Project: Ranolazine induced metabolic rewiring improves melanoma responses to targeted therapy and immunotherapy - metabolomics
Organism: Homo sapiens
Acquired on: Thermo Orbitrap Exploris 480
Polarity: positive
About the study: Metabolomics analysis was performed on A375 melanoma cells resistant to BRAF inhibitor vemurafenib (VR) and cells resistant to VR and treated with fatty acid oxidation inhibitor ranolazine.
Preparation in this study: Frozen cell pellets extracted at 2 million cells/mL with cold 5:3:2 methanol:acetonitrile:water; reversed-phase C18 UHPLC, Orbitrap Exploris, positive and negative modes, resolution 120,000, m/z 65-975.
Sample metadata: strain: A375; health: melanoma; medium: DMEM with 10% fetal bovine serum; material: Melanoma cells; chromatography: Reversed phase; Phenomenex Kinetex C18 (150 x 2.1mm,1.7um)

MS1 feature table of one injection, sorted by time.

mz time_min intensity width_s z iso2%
480.202 2.11 7.2e4 1 - -
444.764 2.11 6.6e4 16 - -
759.514 2.11 5.6e4 2 - -
279.093 2.11 5.0e5 2 1 -
768.590 2.11 4.3e5 14 - -
794.606 2.11 2.8e5 15 - -
213.600 2.11 2.6e5 2 - -
177.164 2.11 1.1e5 2 - -
277.216 2.11 9.8e4 1 - -
772.524 2.11 9.6e4 9 - -
394.743 2.11 8.4e4 6 - -
356.294 2.11 7.6e4 9 - -
154.967 2.11 5.5e4 6 - -
313.237 2.11 7.3e5 2 1 -
796.585 2.11 2.1e5 13 - -
385.167 2.11 2.0e5 1 - -
418.748 2.11 2.0e5 5 2 -
419.756 2.11 2.0e5 13 - -
702.544 2.11 1.7e5 10 1 -
753.563 2.11 1.6e5 18 - -
764.559 2.11 1.5e5 8 - -
392.732 2.11 1.1e5 7 - -
185.154 2.11 7.7e4 2 - -
367.336 2.11 7.3e4 5 - -
297.206 2.11 6.2e4 2 - -
491.361 2.11 6.0e4 3 - -
185.117 2.11 5.9e4 1 - -
82.729 2.11 5.5e4 8 - -
799.604 2.11 5.5e4 6 - -
285.298 2.11 5.4e4 5 - -
192.138 2.12 2.5e5 2 - -
352.793 2.12 2.1e5 7 - -
430.748 2.12 9.0e4 9 2 -
215.164 2.12 8.2e4 2 - -
270.316 2.12 7.6e4 3 - -
155.993 2.12 6.5e4 2 - -
785.528 2.12 6.2e4 3 - -
400.265 2.12 1.7e5 9 - -
239.164 2.12 8.5e4 5 - -
407.751 2.12 7.9e4 3 - -
